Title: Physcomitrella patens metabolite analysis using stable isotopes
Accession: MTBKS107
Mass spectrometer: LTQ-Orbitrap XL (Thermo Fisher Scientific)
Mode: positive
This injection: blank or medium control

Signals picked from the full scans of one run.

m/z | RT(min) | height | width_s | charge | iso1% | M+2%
263.666 | 42.54 | 7.2e3 | 59 | - | - | -
424.254 | 42.54 | 5.2e3 | 636 | - | - | -
702.478 | 42.54 | 3.0e3 | 32 | - | - | -
326.259 | 42.54 | 2.9e3 | 53 | - | - | -
663.453 | 42.59 | 3.4e3 | 27 | - | - | -
182.962 | 42.59 | 3.2e3 | 268 | - | - | -
354.285 | 42.68 | 4.9e3 | 11 | - | - | -
406.335 | 42.68 | 3.3e3 | 16 | - | - | -
137.132 | 42.68 | 3.1e3 | 24 | - | - | -
388.310 | 42.72 | 1.7e4 | 64 | - | - | -
250.637 | 42.72 | 5.1e3 | 51 | - | - | -
504.317 | 42.72 | 4.9e3 | 510 | - | - | -
405.311 | 42.72 | 4.8e3 | 67 | - | - | -
425.294 | 42.72 | 4.8e3 | 64 | - | - | -
197.638 | 42.72 | 4.1e3 | 29 | - | - | -
725.476 | 42.72 | 3.2e3 | 24 | - | - | -
387.321 | 42.72 | 3.2e3 | 45 | - | - | -
255.159 | 42.72 | 3.1e3 | 64 | - | - | -
158.154 | 42.77 | 2.5e4 | 43 | - | - | -
355.322 | 42.77 | 5.2e3 | 224 | - | - | -
374.217 | 42.77 | 3.4e3 | 85 | - | - | -
430.317 | 42.77 | 3.4e3 | 144 | - | - | -
113.964 | 42.77 | 3.0e3 | 24 | - | - | -
281.248 | 42.81 | 2.8e4 | 458 | 1 | 16 | -
280.129 | 42.81 | 5.0e3 | 29 | - | - | -
410.238 | 42.81 | 4.2e3 | 189 | - | - | -
368.228 | 42.81 | 3.9e3 | 83 | - | - | -
510.328 | 42.81 | 3.7e3 | 122 | - | - | -
143.107 | 42.81 | 3.4e3 | 77 | - | - | -
703.214 | 42.81 | 3.3e3 | 59 | - | - | -
546.364 | 42.81 | 3.2e3 | 128 | - | - | -
460.295 | 42.81 | 3.1e3 | 21 | - | - | -
302.196 | 42.81 | 2.9e3 | 37 | - | - | -
400.379 | 42.85 | 1.0e4 | 13 | - | - | -
263.666 | 42.85 | 7.8e3 | 40 | - | - | -
777.232 | 42.85 | 3.6e3 | 99 | - | - | -
719.486 | 42.85 | 2.9e3 | 32 | - | - | -
564.374 | 42.90 | 3.7e3 | 189 | - | - | -
518.332 | 42.90 | 3.2e3 | 64 | - | - | -
423.346 | 42.90 | 3.1e3 | 114 | - | - | -
600.455 | 42.94 | 4.5e3 | 205 | - | - | -
864.554 | 42.94 | 3.4e3 | 24 | - | - | -
688.491 | 42.99 | 3.8e3 | 34 | - | - | -
465.289 | 42.99 | 3.2e3 | 90 | - | - | -
502.338 | 42.99 | 3.1e3 | 64 | - | - | -
644.510 | 43.03 | 1.6e4 | 345 | - | - | -
617.482 | 43.03 | 1.5e4 | 247 | - | - | -
853.563 | 43.03 | 9.1e3 | 370 | - | - | -
519.367 | 43.03 | 3.8e3 | 37 | - | - | -
197.638 | 43.07 | 4.9e3 | 16 | - | - | -
372.275 | 43.07 | 4.3e3 | 32 | - | - | -
420.314 | 43.07 | 3.9e3 | 69 | - | - | -
364.269 | 43.07 | 3.5e3 | 32 | - | - | -
388.233 | 43.07 | 3.0e3 | 37 | - | - | -
394.353 | 43.07 | 3.0e3 | 32 | - | - | -
472.327 | 43.07 | 2.9e3 | 48 | - | - | -
745.502 | 43.12 | 3.4e3 | 343 | - | - | -
705.449 | 43.16 | 1.2e4 | 85 | 1 | 48 | -
673.481 | 43.16 | 6.1e3 | 273 | - | - | -
428.327 | 43.16 | 4.6e3 | 24 | - | - | -
255.677 | 43.16 | 3.8e3 | 85 | - | - | -
475.297 | 43.16 | 3.8e3 | 64 | - | - | -
496.312 | 43.16 | 3.5e3 | 125 | - | - | -
428.249 | 43.16 | 3.4e3 | 53 | - | - | -
350.290 | 43.16 | 3.4e3 | 32 | - | - | -
404.228 | 43.16 | 3.4e3 | 27 | - | - | -
299.079 | 43.16 | 3.4e3 | 59 | - | - | -
458.311 | 43.16 | 3.0e3 | 24 | - | - | -
603.366 | 43.16 | 3.0e3 | 34 | - | - | -
312.362 | 43.21 | 1.8e4 | 19 | 1 | 22 | -
253.180 | 43.21 | 5.0e3 | 19 | - | - | -
743.486 | 43.21 | 4.7e3 | 350 | - | - | -
265.253 | 43.21 | 4.3e3 | 45 | - | - | -
452.794 | 43.21 | 3.4e3 | 109 | - | - | -
376.260 | 43.21 | 3.0e3 | 34 | - | - | -
424.295 | 43.25 | 2.6e4 | 133 | 2 | 38 | -
243.153 | 43.25 | 8.0e3 | 34 | - | - | -
350.305 | 43.25 | 6.2e3 | 19 | - | - | -
382.350 | 43.29 | 6.9e3 | 188 | - | - | -
812.650 | 43.29 | 5.9e3 | 106 | - | - | -
197.640 | 43.29 | 4.5e3 | 29 | - | - | -
778.523 | 43.29 | 4.4e3 | 181 | - | - | -
626.452 | 43.29 | 4.3e3 | 151 | 2 | 86 | -
399.347 | 43.29 | 4.2e3 | 295 | - | - | -
741.470 | 43.29 | 3.7e3 | 410 | - | - | -
565.350 | 43.29 | 3.4e3 | 139 | - | - | -
167.055 | 43.29 | 3.3e3 | 24 | - | - | -
405.299 | 43.29 | 3.2e3 | 67 | - | - | -
139.988 | 43.29 | 3.0e3 | 21 | - | - | -
299.240 | 43.34 | 1.1e4 | 287 | - | - | -
416.305 | 43.34 | 6.2e3 | 37 | - | - | -
468.280 | 43.34 | 4.6e3 | 240 | - | - | -
893.588 | 43.34 | 3.5e3 | 207 | - | - | -
630.494 | 43.38 | 1.9e4 | 510 | - | - | -
388.309 | 43.38 | 1.8e4 | 45 | - | - | -
599.452 | 43.38 | 1.1e4 | 338 | - | - | -
428.320 | 43.38 | 5.1e3 | 178 | - | - | -
514.323 | 43.38 | 3.3e3 | 125 | - | - | -
354.319 | 43.43 | 2.3e4 | 401 | - | - | -
279.159 | 43.43 | 1.3e4 | 19 | - | - | -
243.153 | 43.43 | 6.0e3 | 43 | - | - | -
155.107 | 43.43 | 3.8e3 | 64 | - | - | -
316.285 | 43.43 | 3.4e3 | 37 | - | - | -
271.653 | 43.47 | 1.1e4 | 64 | - | - | -
197.640 | 43.47 | 4.0e3 | 93 | - | - | -
272.652 | 43.47 | 3.5e3 | 43 | - | - | -
410.239 | 43.47 | 3.4e3 | 122 | - | - | -
423.354 | 43.51 | 1.2e4 | 77 | 1 | 29 | -
362.254 | 43.51 | 3.2e3 | 13 | - | - | -
401.290 | 43.51 | 3.1e3 | 40 | - | - | -
488.322 | 43.51 | 2.9e3 | 159 | - | - | -
263.666 | 43.56 | 7.1e3 | 21 | - | - | -
453.295 | 43.56 | 3.5e3 | 35 | - | - | -
517.447 | 43.56 | 3.2e3 | 27 | - | - | -
427.378 | 43.56 | 3.1e3 | 109 | - | - | -
251.656 | 43.56 | 3.0e3 | 29 | - | - | -
696.495 | 43.60 | 4.0e3 | 85 | - | - | -
197.096 | 43.65 | 5.6e3 | 13 | - | - | -
405.336 | 43.65 | 4.8e3 | 61 | - | - | -
428.353 | 43.65 | 4.1e3 | 35 | - | - | -
293.662 | 43.65 | 3.2e3 | 45 | - | - | -
714.508 | 43.69 | 3.2e3 | 43 | - | - | -
393.240 | 43.74 | 5.5e3 | 392 | - | - | -
280.129 | 43.74 | 5.3e3 | 37 | - | - | -
327.253 | 43.74 | 3.6e3 | 106 | - | - | -
454.265 | 43.74 | 3.4e3 | 196 | - | - | -
425.374 | 43.78 | 6.2e3 | 13 | - | - | -
745.565 | 43.78 | 3.1e3 | 80 | - | - | -
695.491 | 43.82 | 9.5e3 | 117 | - | - | -
280.264 | 43.82 | 3.5e3 | 19 | - | - | -
480.317 | 43.82 | 3.2e3 | 98 | - | - | -
463.171 | 43.87 | 6.1e3 | 53 | - | - | -
578.554 | 43.87 | 3.1e3 | 27 | - | - | -
465.172 | 43.92 | 3.3e3 | 40 | - | - | -
416.807 | 43.96 | 3.2e3 | 82 | - | - | -
460.291 | 44.01 | 4.5e3 | 98 | - | - | -
436.452 | 44.01 | 3.8e3 | 32 | - | - | -
718.474 | 44.01 | 3.7e3 | 250 | - | - | -
861.549 | 44.01 | 3.7e3 | 125 | - | - | -
550.322 | 44.01 | 3.4e3 | 74 | - | - | -
672.469 | 44.01 | 3.2e3 | 21 | - | - | -
272.151 | 44.05 | 1.2e4 | 72 | - | - | -
428.326 | 44.05 | 7.2e3 | 29 | - | - | -
387.321 | 44.05 | 3.7e3 | 35 | - | - | -
186.981 | 44.05 | 3.6e3 | 66 | - | - | -
1083.686 | 44.05 | 3.3e3 | 35 | - | - | -
405.311 | 44.09 | 6.6e3 | 24 | - | - | -
347.298 | 44.09 | 4.6e3 | 574 | - | - | -
699.497 | 44.09 | 3.7e3 | 29 | - | - | -
502.374 | 44.09 | 3.4e3 | 215 | - | - | -
447.099 | 44.09 | 3.0e3 | 13 | - | - | -
200.201 | 44.14 | 9.6e3 | 13 | - | - | -
368.316 | 44.14 | 7.0e3 | 13 | - | - | -
139.988 | 44.14 | 4.1e3 | 175 | - | - | -
742.503 | 44.14 | 3.7e3 | 35 | - | - | -
540.338 | 44.14 | 3.6e3 | 85 | - | - | -
474.306 | 44.14 | 3.6e3 | 186 | - | - | -
534.328 | 44.14 | 3.5e3 | 130 | - | - | -
454.462 | 44.18 | 4.9e3 | 11 | - | - | -
405.307 | 44.23 | 5.0e3 | 24 | - | - | -
671.619 | 44.23 | 4.9e3 | 141 | - | - | -
350.306 | 44.23 | 4.5e3 | 11 | - | - | -
270.153 | 44.23 | 3.5e3 | 37 | - | - | -
699.577 | 44.23 | 3.4e3 | 43 | - | - | -
461.384 | 44.23 | 3.2e3 | 43 | - | - | -
263.666 | 44.27 | 7.8e3 | 45 | - | - | -
433.336 | 44.27 | 4.9e3 | 77 | - | - | -
367.264 | 44.27 | 3.8e3 | 43 | - | - | -
864.554 | 44.27 | 3.4e3 | 53 | - | - | -
425.298 | 44.27 | 3.0e3 | 48 | - | - | -
727.627 | 44.32 | 2.4e4 | 284 | - | - | -
405.343 | 44.32 | 4.5e3 | 37 | - | - | -
235.181 | 44.32 | 4.2e3 | 48 | - | - | -
428.363 | 44.32 | 4.2e3 | 21 | - | - | -
595.472 | 44.36 | 4.2e3 | 130 | - | - | -
707.465 | 44.40 | 2.8e4 | 146 | 1 | 43 | -
271.653 | 44.40 | 1.0e4 | 58 | - | - | -
243.153 | 44.40 | 4.5e3 | 45 | - | - | -
197.643 | 44.40 | 4.4e3 | 98 | - | - | -
626.954 | 44.40 | 4.1e3 | 98 | - | - | -
464.322 | 44.40 | 4.0e3 | 194 | - | - | -
633.376 | 44.40 | 3.6e3 | 239 | - | - | -
546.400 | 44.40 | 3.5e3 | 66 | - | - | -
538.323 | 44.40 | 3.2e3 | 45 | - | - | -
564.375 | 44.40 | 3.1e3 | 34 | - | - | -
736.494 | 44.45 | 5.6e3 | 117 | - | - | -
474.343 | 44.45 | 3.1e3 | 24 | - | - | -
348.202 | 44.49 | 3.7e3 | 82 | - | - | -
564.338 | 44.49 | 3.3e3 | 162 | - | - | -
452.395 | 44.49 | 3.0e3 | 37 | - | - | -
634.380 | 44.54 | 3.1e3 | 112 | - | - | -
416.807 | 44.54 | 3.0e3 | 79 | - | - | -
346.285 | 44.58 | 1.1e4 | 322 | - | - | -
430.317 | 44.58 | 3.0e3 | 122 | - | - | -
681.475 | 44.58 | 3.0e3 | 53 | - | - | -
338.342 | 44.63 | 2.8e4 | 417 | - | - | -
368.316 | 44.71 | 5.4e3 | 11 | - | - | -
709.470 | 44.71 | 3.2e3 | 96 | - | - | -
576.507 | 44.71 | 3.1e3 | 37 | - | - | -
416.337 | 44.76 | 3.3e3 | 32 | - | - | -
422.239 | 44.76 | 3.0e3 | 64 | - | - | -
339.345 | 44.80 | 6.9e3 | 298 | - | - | -
702.595 | 44.80 | 3.8e3 | 260 | - | - | -
327.078 | 44.85 | 9.5e3 | 18 | - | - | -
243.153 | 44.85 | 3.8e3 | 58 | - | - | -
1100.712 | 44.85 | 3.8e3 | 66 | - | - | -
578.604 | 44.85 | 3.2e3 | 32 | - | - | -
467.446 | 44.89 | 3.6e3 | 85 | - | - | -
695.465 | 44.98 | 3.0e4 | 503 | - | - | -
591.498 | 44.98 | 3.8e3 | 132 | - | - | -
578.354 | 44.98 | 3.4e3 | 29 | - | - | -
696.495 | 44.98 | 3.3e3 | 26 | - | - | -
172.956 | 44.98 | 3.2e3 | 53 | - | - | -
702.479 | 44.98 | 2.9e3 | 114 | - | - | -
172.170 | 45.02 | 9.7e3 | 18 | - | - | -
699.578 | 45.02 | 4.1e3 | 45 | - | - | -
368.256 | 45.06 | 6.3e3 | 13 | - | - | -
354.240 | 45.06 | 4.9e3 | 13 | - | - | -
809.611 | 45.11 | 6.1e3 | 21 | - | - | -
316.248 | 45.11 | 4.3e3 | 21 | - | - | -
405.296 | 45.11 | 3.0e3 | 19 | - | - | -
428.311 | 45.11 | 2.9e3 | 34 | - | - | -
432.333 | 45.15 | 2.4e4 | 438 | 1 | 19 | -
428.362 | 45.15 | 3.4e3 | 32 | - | - | -
405.344 | 45.15 | 3.4e3 | 85 | - | - | -
293.662 | 45.15 | 3.2e3 | 50 | - | - | -
251.273 | 45.15 | 3.0e3 | 21 | - | - | -
453.794 | 45.15 | 2.9e3 | 16 | - | - | -
428.327 | 45.20 | 8.3e3 | 53 | - | - | -
405.312 | 45.20 | 7.6e3 | 50 | - | - | -
842.511 | 45.20 | 4.5e3 | 11 | - | - | -
618.421 | 45.20 | 3.0e3 | 21 | - | - | -
683.465 | 45.24 | 2.2e4 | 321 | - | - | -
280.126 | 45.24 | 9.4e3 | 24 | - | - | -
405.332 | 45.24 | 7.4e3 | 50 | - | - | -
809.672 | 45.24 | 5.4e3 | 34 | - | - | -
711.560 | 45.24 | 5.4e3 | 175 | - | - | -
271.227 | 45.24 | 5.1e3 | 32 | - | - | -
197.645 | 45.24 | 4.1e3 | 37 | - | - | -
461.385 | 45.24 | 4.0e3 | 302 | - | - | -
578.545 | 45.24 | 3.6e3 | 16 | - | - | -
167.055 | 45.24 | 3.5e3 | 106 | - | - | -
861.549 | 45.24 | 3.4e3 | 37 | - | - | -
742.538 | 45.24 | 3.2e3 | 40 | - | - | -
272.151 | 45.29 | 1.4e4 | 100 | - | - | -
408.322 | 45.29 | 9.9e3 | 220 | - | - | -
809.597 | 45.29 | 4.6e3 | 69 | - | - | -
644.592 | 45.29 | 4.2e3 | 285 | - | - | -
219.174 | 45.29 | 4.0e3 | 13 | - | - | -
387.322 | 45.29 | 4.0e3 | 40 | - | - | -
809.689 | 45.29 | 3.3e3 | 16 | - | - | -
389.308 | 45.33 | 2.5e4 | 416 | 1 | 22 | -
358.980 | 45.33 | 9.6e3 | 16 | - | - | -
297.058 | 45.33 | 9.5e3 | 13 | - | - | -
701.590 | 45.33 | 7.4e3 | 101 | - | - | -
281.123 | 45.33 | 6.0e3 | 21 | - | - | -
810.614 | 45.33 | 5.7e3 | 42 | - | - | -
388.394 | 45.33 | 4.7e3 | 16 | - | - | -
462.327 | 45.33 | 4.1e3 | 277 | - | - | -
735.617 | 45.33 | 3.2e3 | 124 | - | - | -
360.978 | 45.37 | 3.8e3 | 21 | - | - | -
428.317 | 45.37 | 3.6e3 | 29 | - | - | -
578.477 | 45.37 | 3.2e3 | 45 | - | - | -
697.480 | 45.37 | 3.2e3 | 18 | - | - | -
655.031 | 45.37 | 3.1e3 | 11 | - | - | -
253.216 | 45.37 | 3.0e3 | 29 | - | - | -
299.079 | 45.37 | 2.9e3 | 13 | - | - | -
771.581 | 45.42 | 5.0e3 | 138 | - | - | -
384.347 | 45.42 | 4.7e3 | 64 | - | - | -
578.519 | 45.42 | 3.4e3 | 29 | - | - | -
374.254 | 45.42 | 3.4e3 | 74 | - | - | -
387.297 | 45.42 | 3.3e3 | 45 | - | - | -
526.431 | 45.46 | 2.9e3 | 53 | - | - | -
653.536 | 45.51 | 3.9e3 | 265 | - | - | -
625.577 | 45.51 | 3.2e3 | 37 | - | - | -
360.311 | 45.51 | 2.9e3 | 40 | - | - | -
728.630 | 45.55 | 1.3e4 | 215 | - | - | -
329.268 | 45.55 | 6.2e3 | 419 | - | - | -
728.557 | 45.55 | 6.0e3 | 183 | - | - | -
447.369 | 45.55 | 4.7e3 | 160 | - | - | -
197.647 | 45.55 | 4.5e3 | 37 | - | - | -
176.056 | 45.55 | 3.9e3 | 279 | - | - | -
565.350 | 45.55 | 3.3e3 | 32 | - | - | -
263.666 | 45.59 | 3.9e3 | 69 | - | - | -
415.269 | 45.59 | 3.4e3 | 124 | - | - | -
681.475 | 45.59 | 3.2e3 | 34 | - | - | -
475.297 | 45.59 | 3.0e3 | 109 | - | - | -
428.366 | 45.59 | 2.9e3 | 26 | - | - | -
578.467 | 45.59 | 2.9e3 | 29 | - | - | -
643.588 | 45.64 | 1.0e4 | 427 | - | - | -
387.302 | 45.68 | 8.6e3 | 111 | - | - | -
809.661 | 45.68 | 6.8e3 | 69 | 1 | 71 | -
329.278 | 45.68 | 3.0e3 | 103 | - | - | -
468.416 | 45.73 | 1.3e4 | 16 | - | - | -
770.578 | 45.73 | 9.5e3 | 140 | - | - | -
482.432 | 45.73 | 8.8e3 | 13 | - | - | -
370.404 | 45.73 | 5.3e3 | 24 | - | - | -
693.449 | 45.73 | 4.9e3 | 87 | - | - | -
492.318 | 45.73 | 3.8e3 | 114 | - | - | -
656.226 | 45.73 | 3.7e3 | 124 | - | - | -
697.471 | 45.73 | 3.3e3 | 249 | - | - | -
271.652 | 45.77 | 7.2e3 | 29 | - | - | -
197.650 | 45.77 | 4.6e3 | 19 | - | - | -
674.484 | 45.77 | 3.5e3 | 432 | - | - | -
476.286 | 45.77 | 3.4e3 | 69 | - | - | -
488.358 | 45.77 | 3.1e3 | 21 | - | - | -
532.385 | 45.77 | 3.1e3 | 13 | - | - | -
482.405 | 45.77 | 3.1e3 | 154 | - | - | -
520.312 | 45.77 | 3.0e3 | 74 | - | - | -
345.263 | 45.77 | 2.9e3 | 93 | - | - | -
727.555 | 45.81 | 1.2e4 | 284 | - | - | -
684.468 | 45.81 | 9.2e3 | 349 | - | - | -
456.369 | 45.81 | 4.8e3 | 236 | - | - | -
758.497 | 45.81 | 3.9e3 | 117 | - | - | -
578.385 | 45.81 | 3.8e3 | 21 | - | - | -
598.491 | 45.86 | 3.2e3 | 77 | - | - | -
506.296 | 45.86 | 3.2e3 | 50 | - | - | -
235.169 | 45.90 | 2.4e4 | 14 | 1 | 11 | -
597.488 | 45.90 | 4.8e3 | 204 | - | - | -
251.273 | 45.90 | 3.0e3 | 56 | - | - | -
407.329 | 45.95 | 1.1e4 | 249 | - | - | -
311.277 | 45.95 | 6.8e3 | 365 | - | - | -
271.652 | 45.95 | 5.2e3 | 19 | - | - | -
620.437 | 45.95 | 3.4e3 | 19 | - | - | -
463.309 | 45.99 | 3.4e3 | 212 | - | - | -
576.507 | 45.99 | 3.1e3 | 45 | - | - | -
714.508 | 46.04 | 3.8e3 | 37 | - | - | -
353.145 | 46.04 | 3.0e3 | 175 | - | - | -
464.130 | 46.08 | 7.5e3 | 232 | - | - | -
330.290 | 46.08 | 7.2e3 | 244 | - | - | -
389.318 | 46.08 | 6.7e3 | 306 | - | - | -
699.577 | 46.08 | 4.9e3 | 21 | - | - | -
424.345 | 46.08 | 4.1e3 | 274 | - | - | -
718.502 | 46.08 | 4.0e3 | 213 | - | - | -
399.254 | 46.08 | 3.8e3 | 93 | - | - | -
432.782 | 46.08 | 3.7e3 | 40 | - | - | -
861.549 | 46.08 | 3.5e3 | 72 | - | - | -
388.309 | 46.13 | 1.9e4 | 148 | - | - | -
579.366 | 46.13 | 7.5e3 | 125 | - | - | -
372.347 | 46.13 | 6.0e3 | 10 | - | - | -
197.652 | 46.13 | 4.7e3 | 32 | - | - | -
403.306 | 46.13 | 4.4e3 | 434 | - | - | -
417.285 | 46.13 | 4.2e3 | 61 | - | - | -
401.290 | 46.13 | 3.9e3 | 178 | - | - | -
477.325 | 46.13 | 3.8e3 | 199 | - | - | -
813.627 | 46.13 | 3.7e3 | 21 | - | - | -
793.619 | 46.13 | 3.6e3 | 108 | - | - | -
1099.780 | 46.13 | 3.4e3 | 101 | - | - | -
699.497 | 46.13 | 3.2e3 | 37 | - | - | -
422.239 | 46.13 | 3.2e3 | 101 | - | - | -
396.259 | 46.13 | 3.1e3 | 167 | - | - | -
188.628 | 46.13 | 3.1e3 | 362 | - | - | -
696.495 | 46.13 | 3.0e3 | 32 | - | - | -
663.454 | 46.17 | 5.9e3 | 172 | - | - | -
532.385 | 46.17 | 3.7e3 | 58 | - | - | -
562.359 | 46.17 | 3.7e3 | 64 | - | - | -
405.337 | 46.21 | 7.1e3 | 90 | - | - | -
809.600 | 46.21 | 6.3e3 | 66 | 1 | 46 | -
809.679 | 46.21 | 5.2e3 | 40 | - | - | -
576.411 | 46.21 | 3.6e3 | 48 | - | - | -
362.309 | 46.26 | 8.8e3 | 541 | - | - | -
462.335 | 46.26 | 7.6e3 | 352 | - | - | -
446.348 | 46.26 | 6.3e3 | 322 | - | - | -
430.346 | 46.30 | 1.7e4 | 366 | - | - | -
696.468 | 46.30 | 1.5e4 | 431 | - | - | -
267.268 | 46.30 | 1.2e4 | 417 | - | - | -
694.496 | 46.30 | 7.2e3 | 135 | - | - | -
826.663 | 46.30 | 4.4e3 | 322 | - | - | -
837.667 | 46.30 | 4.4e3 | 95 | - | - | -
745.565 | 46.30 | 3.4e3 | 156 | - | - | -
809.591 | 46.30 | 3.2e3 | 24 | - | - | -
578.625 | 46.30 | 3.2e3 | 42 | - | - | -
625.577 | 46.30 | 3.0e3 | 13 | - | - | -
701.604 | 46.35 | 8.8e3 | 116 | - | - | -
364.270 | 46.35 | 3.1e3 | 21 | - | - | -
271.653 | 46.43 | 6.4e3 | 26 | - | - | -
699.577 | 46.43 | 5.0e3 | 40 | - | - | -
810.677 | 46.43 | 3.4e3 | 19 | - | - | -
548.343 | 46.52 | 3.2e3 | 58 | - | - | -
729.570 | 46.61 | 1.2e4 | 178 | 1 | 46 | -
1084.690 | 46.66 | 1.1e4 | 21 | - | - | -
596.393 | 46.66 | 7.9e3 | 142 | - | - | -
372.101 | 46.66 | 7.6e3 | 29 | - | - | -
734.497 | 46.66 | 5.1e3 | 255 | - | - | -
655.551 | 46.66 | 5.0e3 | 117 | - | - | -
188.627 | 46.66 | 3.8e3 | 324 | - | - | -
188.638 | 46.66 | 3.7e3 | 196 | - | - | -
705.450 | 46.66 | 3.5e3 | 101 | - | - | -
446.275 | 46.66 | 3.4e3 | 96 | - | - | -
188.631 | 46.66 | 3.3e3 | 309 | - | - | -
472.364 | 46.66 | 3.3e3 | 24 | - | - | -
504.317 | 46.66 | 3.3e3 | 85 | - | - | -
693.449 | 46.66 | 3.2e3 | 34 | - | - | -
458.348 | 46.66 | 3.1e3 | 50 | - | - | -
389.101 | 46.66 | 3.1e3 | 13 | - | - | -
636.396 | 46.66 | 3.1e3 | 115 | - | - | -
724.493 | 46.66 | 3.0e3 | 19 | - | - | -
482.406 | 46.66 | 3.0e3 | 40 | - | - | -
188.634 | 46.66 | 2.9e3 | 304 | - | - | -
298.082 | 46.70 | 2.4e4 | 16 | - | - | -
